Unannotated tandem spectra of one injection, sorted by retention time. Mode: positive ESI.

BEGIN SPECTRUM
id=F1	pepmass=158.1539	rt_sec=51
mass	I(rel)
81.035	2
84.043	2
95.036	1
95.089	3
95.114	2
96.974	2
97.063	3
111.074	3
112.072	2
113.061	1
113.074	2
123.119	2
132.084	1
138.990	1
139.112	2
140.068	2
141.049	2
141.089	13
141.961	2
158.153	100
END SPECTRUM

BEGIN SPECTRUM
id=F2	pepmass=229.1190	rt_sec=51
mass	I(rel)
99.081	11
105.032	11
116.068	15
118.120	12
119.087	28
131.049	13
135.083	21
139.038	13
139.123	13
142.086	14
149.057	89
149.107	17
150.063	16
169.118	24
171.068	17
183.111	42
184.120	14
193.084	14
193.115	14
195.104	15
210.034	19
211.102	14
213.067	10
213.116	16
229.116	100
END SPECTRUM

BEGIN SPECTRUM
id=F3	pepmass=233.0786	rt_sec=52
mass	I(rel)
81.030	9
94.068	10
106.050	8
107.091	8
109.098	7
113.068	8
132.028	12
132.045	7
152.066	8
165.056	6
181.121	8
188.065	8
188.132	6
188.152	9
189.162	10
191.016	2
199.098	15
207.052	6
207.129	5
215.132	7
216.082	11
217.006	6
217.106	18
217.147	6
220.052	10
230.094	8
233.080	100
END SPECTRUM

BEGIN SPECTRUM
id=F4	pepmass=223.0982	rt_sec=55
mass	I(rel)
89.025	11
93.073	12
95.082	14
106.039	8
120.082	58
121.067	12
130.066	5
130.989	20
145.083	5
165.090	9
165.136	13
166.090	8
167.083	17
168.062	13
177.050	11
177.102	11
177.130	14
179.062	14
179.086	5
186.124	10
187.097	10
188.118	17
204.018	12
205.102	19
223.100	100
END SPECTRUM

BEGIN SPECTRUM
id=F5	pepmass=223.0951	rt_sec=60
mass	I(rel)
91.052	8
117.097	11
120.082	12
128.105	9
137.037	9
147.063	10
151.039	23
166.102	15
177.101	13
178.086	10
187.070	10
187.140	6
196.096	15
204.119	13
205.035	7
205.121	8
205.151	8
206.112	12
207.141	9
223.096	100
END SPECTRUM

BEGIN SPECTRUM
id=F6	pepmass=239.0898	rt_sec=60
mass	I(rel)
99.044	13
101.059	7
105.034	10
105.054	7
106.052	11
111.044	6
113.135	6
117.089	8
133.088	7
135.076	10
163.073	58
164.077	9
165.052	8
181.166	10
183.132	10
186.124	13
187.099	7
195.039	7
202.048	8
205.119	8
211.101	4
215.055	5
219.107	9
220.898	10
221.140	6
223.098	8
223.167	12
239.092	100
END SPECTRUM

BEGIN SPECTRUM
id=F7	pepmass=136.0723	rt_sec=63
mass	I(rel)
89.057	13
91.053	11
95.083	5
125.991	5
136.073	100
END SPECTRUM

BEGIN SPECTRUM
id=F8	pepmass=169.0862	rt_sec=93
mass	I(rel)
99.043	22
105.035	20
109.025	31
109.063	59
111.042	9
111.082	10
111.113	21
113.078	16
123.049	13
123.078	54
124.087	19
125.058	21
125.099	25
126.033	20
141.059	47
141.086	21
142.061	25
143.106	28
151.019	20
151.076	48
151.103	14
152.082	25
153.092	41
156.139	12
169.089	100
END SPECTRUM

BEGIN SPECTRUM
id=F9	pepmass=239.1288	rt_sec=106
mass	I(rel)
88.972	14
95.048	17
95.090	18
105.032	30
119.083	14
125.057	19
125.095	18
129.102	18
133.084	40
137.056	14
151.099	15
161.094	16
163.076	100
164.068	19
164.084	22
166.087	16
179.069	19
181.087	24
187.148	19
192.072	19
193.081	15
194.122	19
195.117	7
195.162	31
197.085	18
197.151	19
203.051	18
205.086	20
205.159	13
219.059	16
221.264	7
222.017	17
223.134	31
237.212	11
END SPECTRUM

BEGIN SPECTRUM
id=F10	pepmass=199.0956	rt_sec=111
mass	I(rel)
95.049	15
95.062	10
97.027	18
107.048	10
110.101	8
111.081	18
113.065	11
113.102	11
121.074	25
123.047	7
123.078	9
125.094	12
135.073	13
139.079	18
140.046	89
141.058	13
141.101	8
145.089	7
149.026	12
153.089	16
155.072	21
155.106	26
163.033	6
163.075	9
165.090	39
173.076	14
180.136	11
181.087	100
182.082	14
183.063	21
183.098	10
183.136	13
199.093	99
END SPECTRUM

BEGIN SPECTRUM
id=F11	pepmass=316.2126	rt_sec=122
mass	I(rel)
99.046	5
102.093	10
105.035	11
140.042	4
149.060	100
150.065	10
153.059	5
153.092	4
157.081	4
178.064	7
179.036	5
182.061	10
192.082	5
194.057	9
195.060	4
197.084	4
200.102	11
209.083	19
216.122	10
221.079	6
242.073	4
263.091	6
281.105	19
299.113	5
314.203	5
316.212	68
END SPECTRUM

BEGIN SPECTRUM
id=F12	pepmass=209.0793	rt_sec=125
mass	I(rel)
105.036	25
109.061	21
123.082	10
127.075	16
128.137	10
129.096	16
135.079	16
143.054	12
145.049	8
145.066	9
145.103	18
147.113	8
149.055	11
149.075	7
151.040	11
151.114	8
163.040	10
173.135	13
174.978	11
190.122	14
191.060	8
191.104	15
191.162	14
209.081	100
END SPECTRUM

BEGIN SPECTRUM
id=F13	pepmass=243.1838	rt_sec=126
mass	I(rel)
96.059	4
99.043	7
102.092	57
103.094	5
107.097	4
109.065	5
109.101	5
111.044	6
121.108	5
123.115	30
127.109	5
128.107	18
130.069	4
139.111	5
142.054	4
149.101	5
153.087	4
161.131	4
163.114	4
165.094	5
167.107	8
179.049	5
183.103	13
184.171	7
187.146	4
197.126	13
207.136	17
208.153	5
209.160	5
225.112	10
225.149	4
225.179	5
227.129	7
227.203	9
230.090	6
243.185	100
END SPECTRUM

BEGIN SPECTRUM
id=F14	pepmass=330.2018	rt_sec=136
mass	I(rel)
85.041	4
103.041	5
105.036	6
116.069	3
120.081	8
132.083	4
132.099	5
137.070	5
149.059	86
153.086	4
155.085	4
155.104	6
167.071	4
169.104	5
171.081	6
173.129	8
176.113	4
182.092	13
184.112	4
197.126	6
200.077	4
200.103	35
201.106	7
215.143	6
249.157	4
264.216	4
277.145	4
293.217	4
295.162	4
295.191	4
297.143	4
312.201	7
313.189	9
315.123	6
328.212	4
330.203	100
END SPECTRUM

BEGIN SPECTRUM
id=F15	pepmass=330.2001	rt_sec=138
mass	I(rel)
105.034	6
111.044	5
137.070	7
149.059	100
149.094	4
149.113	6
155.105	5
165.004	4
167.071	16
183.111	4
200.101	34
215.138	26
216.141	4
221.066	5
233.129	4
265.124	10
268.070	6
284.167	6
293.138	4
295.110	5
311.154	8
312.067	4
312.192	4
315.125	9
328.266	4
330.202	68
END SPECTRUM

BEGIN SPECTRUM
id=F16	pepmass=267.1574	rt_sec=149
mass	I(rel)
95.049	5
99.045	14
105.014	4
109.064	8
125.057	7
131.073	4
132.090	5
137.093	4
154.058	4
159.072	5
161.135	4
163.070	7
170.031	4
171.093	7
173.097	16
176.082	5
183.062	4
183.100	4
183.139	5
190.091	4
191.072	5
192.108	5
206.074	4
209.118	4
231.098	6
231.139	12
231.190	4
233.146	6
249.070	5
249.112	20
250.120	10
250.149	6
251.044	6
251.188	6
265.146	17
267.156	100
END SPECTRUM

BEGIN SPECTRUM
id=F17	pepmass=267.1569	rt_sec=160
mass	I(rel)
159.082	5
187.075	8
189.092	4
204.079	8
219.101	5
231.125	5
249.112	100
250.114	15
267.156	51
END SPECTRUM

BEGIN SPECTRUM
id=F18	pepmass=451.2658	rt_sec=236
mass	I(rel)
89.059	3
95.087	3
125.097	4
126.100	3
139.072	3
151.073	4
165.051	3
167.103	4
173.098	3
189.113	5
206.110	3
227.126	6
228.133	4
243.123	3
245.136	5
249.156	3
251.131	8
279.158	4
295.149	3
309.168	5
335.187	5
377.200	3
393.185	3
393.220	4
394.230	3
397.237	3
413.225	5
415.175	5
415.232	3
417.261	3
431.235	5
433.251	7
435.275	3
449.218	15
449.250	31
451.265	100
END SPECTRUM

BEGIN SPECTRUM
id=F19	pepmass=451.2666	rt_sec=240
mass	I(rel)
125.093	4
133.083	3
149.090	3
151.074	3
153.091	4
189.125	3
195.102	5
209.075	3
209.121	3
223.134	3
225.113	4
225.150	5
227.129	3
245.137	4
251.160	11
261.135	5
267.117	3
275.150	5
295.149	3
335.145	4
335.184	7
335.219	3
397.160	3
399.242	3
413.214	3
415.169	6
417.244	7
431.228	9
432.233	4
433.249	7
433.294	3
434.257	3
435.246	4
435.275	6
449.248	56
451.267	100
END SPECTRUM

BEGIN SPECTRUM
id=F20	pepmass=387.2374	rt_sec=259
mass	I(rel)
107.083	9
113.022	5
113.096	7
125.098	21
126.101	5
143.105	8
149.094	7
153.094	5
161.098	5
163.111	5
167.070	5
177.129	5
189.111	18
197.084	5
201.106	7
207.101	7
227.130	8
233.200	5
235.130	5
247.168	5
249.185	6
267.191	5
290.095	5
296.197	4
325.106	5
350.232	7
351.214	10
351.252	11
352.217	5
367.267	5
369.135	5
369.231	15
369.272	4
371.207	9
385.253	7
387.234	100
END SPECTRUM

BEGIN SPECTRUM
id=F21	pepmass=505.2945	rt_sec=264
mass	I(rel)
95.049	5
123.080	10
167.072	6
173.134	6
181.123	19
183.103	5
189.110	8
209.118	6
227.129	19
227.163	6
233.111	7
243.121	8
245.139	21
251.127	10
259.167	6
261.140	7
267.157	10
283.155	14
301.162	11
309.210	6
447.290	14
453.250	14
454.254	7
467.305	5
468.268	9
469.239	19
469.280	6
471.260	27
472.255	5
485.323	5
487.252	18
487.308	7
488.262	12
489.309	6
503.293	23
505.299	100
END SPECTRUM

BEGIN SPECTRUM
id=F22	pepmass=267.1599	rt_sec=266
mass	I(rel)
93.095	5
95.085	3
103.037	3
107.085	5
109.030	5
109.097	3
111.083	4
115.078	4
117.093	3
123.114	3
125.099	3
139.081	5
141.091	4
149.136	4
158.039	3
160.924	3
167.108	7
171.004	3
173.097	5
175.151	3
176.057	3
182.113	3
187.147	3
189.126	3
200.161	4
206.093	4
208.168	3
209.115	10
231.086	4
231.166	3
233.187	3
241.002	3
249.148	10
251.189	6
265.149	5
267.156	100
END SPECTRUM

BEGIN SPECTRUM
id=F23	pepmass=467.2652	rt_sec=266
mass	I(rel)
99.043	23
137.059	8
143.105	9
165.086	12
189.122	9
197.118	9
199.149	9
211.136	10
225.121	15
239.120	11
249.151	15
251.124	13
251.163	18
259.127	8
267.152	15
279.154	9
281.136	8
309.129	9
335.182	13
351.181	11
375.265	10
415.248	11
429.257	12
430.248	11
431.263	13
433.255	9
435.275	9
447.274	12
449.210	9
449.269	34
451.257	14
464.275	13
465.211	27
465.248	92
465.278	100
467.264	100
END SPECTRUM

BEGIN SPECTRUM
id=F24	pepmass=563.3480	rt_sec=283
mass	I(rel)
125.059	3
143.110	2
151.111	2
181.123	4
205.123	3
209.153	2
217.141	3
219.107	2
237.108	2
245.145	3
284.169	2
291.189	2
301.167	3
337.099	2
337.202	2
351.178	3
367.244	2
371.142	2
387.246	3
403.242	4
449.289	3
475.293	2
503.297	2
505.337	6
507.326	3
525.271	3
527.315	3
528.319	2
543.372	3
545.342	5
547.353	3
548.362	2
560.333	3
560.400	2
561.340	21
563.346	100
END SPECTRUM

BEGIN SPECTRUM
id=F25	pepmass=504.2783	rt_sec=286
mass	I(rel)
93.072	14
107.084	14
125.097	11
145.106	12
161.132	11
173.132	10
189.111	21
209.154	13
219.056	10
227.126	100
239.134	10
241.147	10
245.142	53
246.142	20
261.115	12
267.169	12
287.154	12
293.176	12
293.208	12
299.150	19
363.166	11
365.205	11
457.259	11
467.292	13
469.245	95
469.314	19
470.244	27
471.258	11
471.341	18
485.267	17
486.233	13
487.248	20
487.306	10
501.287	18
502.303	15
502.337	15
END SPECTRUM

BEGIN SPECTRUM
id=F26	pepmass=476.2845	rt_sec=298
mass	I(rel)
99.043	47
127.078	32
127.113	25
163.111	35
189.115	32
203.130	22
209.155	28
211.139	27
213.116	22
215.126	24
217.150	29
227.126	100
233.079	24
237.169	24
245.139	94
253.145	75
259.150	26
280.260	24
283.149	25
323.185	26
341.187	24
397.232	31
403.236	24
415.232	24
423.246	30
439.271	33
441.254	95
443.285	30
443.315	29
455.251	35
457.261	39
459.267	28
461.296	36
461.326	42
473.262	61
474.298	39
END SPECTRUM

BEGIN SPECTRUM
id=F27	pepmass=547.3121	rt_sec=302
mass	I(rel)
125.059	18
125.096	45
163.111	33
171.102	20
189.112	51
213.113	24
217.110	19
217.147	28
227.134	59
228.124	21
229.146	21
245.137	100
249.148	20
259.172	19
337.107	21
341.200	28
355.211	21
359.203	29
369.223	45
371.244	47
373.220	46
387.202	22
387.239	43
388.204	20
401.214	36
415.230	53
493.314	24
509.333	21
511.286	81
511.360	23
512.326	27
529.302	97
530.298	23
531.307	26
544.358	19
545.339	98
END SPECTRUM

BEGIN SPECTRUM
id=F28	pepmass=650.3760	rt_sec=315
mass	I(rel)
171.099	16
189.109	32
193.120	15
207.134	22
227.128	100
229.143	20
266.147	14
335.186	33
337.107	19
349.208	18
369.226	14
387.238	18
397.227	18
399.241	29
407.239	29
409.218	23
427.230	41
433.212	20
443.262	16
445.246	34
446.254	20
471.259	20
569.332	17
587.342	17
595.346	52
596.361	18
613.365	34
615.340	34
631.363	22
632.380	18
633.358	24
634.351	23
647.340	35
647.411	32
648.360	22
648.412	35
END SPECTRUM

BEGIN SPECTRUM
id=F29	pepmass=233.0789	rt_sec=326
mass	I(rel)
93.079	7
101.060	8
109.070	7
111.117	6
125.101	5
133.100	6
157.100	5
173.077	5
176.106	3
178.094	8
207.088	7
217.106	27
217.189	3
218.096	6
229.075	7
231.170	8
233.079	100
END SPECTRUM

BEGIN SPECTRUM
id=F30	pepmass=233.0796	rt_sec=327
mass	I(rel)
93.071	4
99.083	4
118.074	3
133.060	4
135.118	3
141.090	3
146.061	3
149.058	3
163.115	3
169.087	4
175.074	3
181.122	4
214.142	6
215.122	4
217.109	24
231.211	3
233.080	100
END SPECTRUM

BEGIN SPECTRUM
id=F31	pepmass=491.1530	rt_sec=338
mass	I(rel)
105.033	15
149.060	36
160.991	5
179.004	5
184.075	4
267.051	6
285.062	6
309.213	4
334.096	100
335.101	18
389.089	12
475.106	19
488.334	10
489.292	10
END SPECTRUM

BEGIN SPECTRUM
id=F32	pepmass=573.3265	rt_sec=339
mass	I(rel)
109.099	13
125.093	21
171.102	29
175.100	11
189.112	53
213.113	35
227.129	100
227.162	17
229.142	18
245.136	32
261.134	11
275.202	11
293.211	12
337.107	61
338.109	13
367.213	16
383.219	19
384.210	12
385.222	75
386.224	30
387.238	18
397.219	25
399.238	33
400.242	18
401.219	29
415.224	16
519.323	12
537.310	36
538.326	11
539.315	12
554.333	12
555.312	97
556.317	24
557.329	17
557.397	11
571.356	19
END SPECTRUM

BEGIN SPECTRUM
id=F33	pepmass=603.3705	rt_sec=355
mass	I(rel)
97.103	4
143.105	3
151.073	3
151.110	3
157.123	3
189.114	8
227.128	28
228.130	4
245.138	9
333.205	4
365.139	4
381.224	4
387.234	3
397.225	15
399.237	13
413.255	12
414.255	6
415.233	20
416.236	8
417.236	4
445.277	4
487.315	3
545.367	15
546.380	5
551.330	6
567.307	3
569.329	10
569.369	5
570.361	4
583.355	11
584.349	3
585.324	10
587.376	3
600.436	4
601.372	17
603.371	100
END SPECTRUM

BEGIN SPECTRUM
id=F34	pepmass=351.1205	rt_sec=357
mass	I(rel)
87.047	7
101.031	6
101.061	14
107.084	6
109.101	13
115.109	8
121.061	8
129.069	7
143.102	7
149.131	6
151.100	7
159.097	6
181.122	6
185.091	12
189.135	6
195.104	8
208.137	5
236.115	5
247.138	8
253.205	9
274.150	7
280.230	8
289.230	6
290.201	5
291.194	5
294.709	5
314.132	6
315.161	5
317.178	9
328.269	7
329.121	10
333.204	16
335.167	8
349.199	19
349.234	39
351.120	100
END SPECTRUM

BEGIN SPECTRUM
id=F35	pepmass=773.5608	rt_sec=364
mass	I(rel)
115.074	8
117.091	89
171.103	8
173.096	8
175.132	100
176.142	9
227.128	29
228.130	7
233.172	40
241.147	9
245.136	7
251.182	11
261.178	7
289.174	7
291.212	21
295.180	8
349.255	21
367.260	8
399.177	10
399.243	11
407.292	9
415.232	24
445.260	12
465.335	18
523.394	7
585.335	7
723.443	7
737.398	9
737.453	8
753.482	7
755.456	13
770.464	11
771.388	8
771.444	20
771.475	19
773.560	45
END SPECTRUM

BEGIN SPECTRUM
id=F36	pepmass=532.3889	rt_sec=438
mass	I(rel)
99.079	13
101.094	3
108.085	8
115.076	9
117.090	47
118.096	3
135.100	6
157.121	8
161.094	3
173.077	3
175.132	31
193.141	7
233.113	11
233.174	19
235.133	5
235.162	3
249.153	3
251.048	4
251.188	4
262.197	4
291.218	7
309.223	6
319.224	5
321.232	3
349.261	7
353.228	3
355.280	6
395.292	4
475.333	4
479.371	5
481.346	5
497.373	4
529.280	3
529.348	6
530.358	5
532.388	100
END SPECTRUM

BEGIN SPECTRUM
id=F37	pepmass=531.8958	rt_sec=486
mass	I(rel)
81.031	9
99.080	66
101.097	9
115.075	32
116.078	5
117.091	47
118.093	5
135.103	5
157.122	100
158.125	11
175.134	31
176.137	7
206.140	9
213.107	6
215.166	23
216.166	6
233.176	35
234.178	9
259.155	4
263.158	5
273.205	9
291.218	18
292.222	7
313.274	6
314.279	5
349.258	12
371.235	7
407.300	8
411.274	6
429.283	5
495.368	7
497.379	5
523.393	7
527.365	5
529.345	6
529.407	22
END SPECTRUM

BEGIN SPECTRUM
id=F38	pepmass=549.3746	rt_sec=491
mass	I(rel)
129.089	1
133.087	1
135.118	1
155.109	1
173.081	1
175.133	1
177.105	1
190.115	1
191.133	1
203.142	1
211.093	2
221.157	1
233.083	1
235.212	1
236.147	1
253.158	1
257.161	1
267.114	1
275.163	2
283.169	1
286.040	1
297.280	2
305.169	1
311.290	1
337.101	2
429.271	1
505.377	1
511.392	1
528.401	1
531.404	2
533.400	1
546.376	2
546.868	1
547.359	14
547.873	1
549.376	100
END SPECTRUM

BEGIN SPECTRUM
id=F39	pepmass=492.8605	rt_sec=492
mass	I(rel)
81.043	9
87.047	8
101.095	20
115.111	87
117.091	26
118.094	8
143.106	8
161.135	8
173.153	100
174.157	13
175.136	15
191.160	7
214.156	33
217.146	24
231.199	23
233.173	10
243.174	8
307.252	9
313.274	51
314.281	17
369.258	7
389.253	11
417.336	7
429.278	10
445.316	9
447.298	10
455.369	63
456.378	31
457.377	9
473.380	8
485.340	9
491.338	33
END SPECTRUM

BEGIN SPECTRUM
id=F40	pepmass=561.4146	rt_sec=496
mass	I(rel)
81.031	13
99.080	59
100.083	5
101.096	8
115.075	27
117.091	55
135.101	6
157.124	100
158.124	12
159.138	5
175.134	49
176.137	7
177.123	5
193.145	5
206.138	7
215.164	26
233.114	5
233.177	46
235.162	9
263.165	8
273.208	11
291.216	17
292.220	5
309.228	4
331.245	11
349.263	12
353.232	5
389.294	5
407.308	8
429.283	10
482.392	4
487.322	8
559.399	13
559.510	5
561.409	21
END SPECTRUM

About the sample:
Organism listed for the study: Homo sapiens
MS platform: maXis
Preparation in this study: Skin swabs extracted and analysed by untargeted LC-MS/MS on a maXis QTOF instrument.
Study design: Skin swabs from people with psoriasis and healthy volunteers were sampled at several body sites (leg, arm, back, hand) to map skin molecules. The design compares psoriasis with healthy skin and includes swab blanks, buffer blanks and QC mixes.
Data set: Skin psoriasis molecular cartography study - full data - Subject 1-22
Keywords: Skin, Psoriasis
Repository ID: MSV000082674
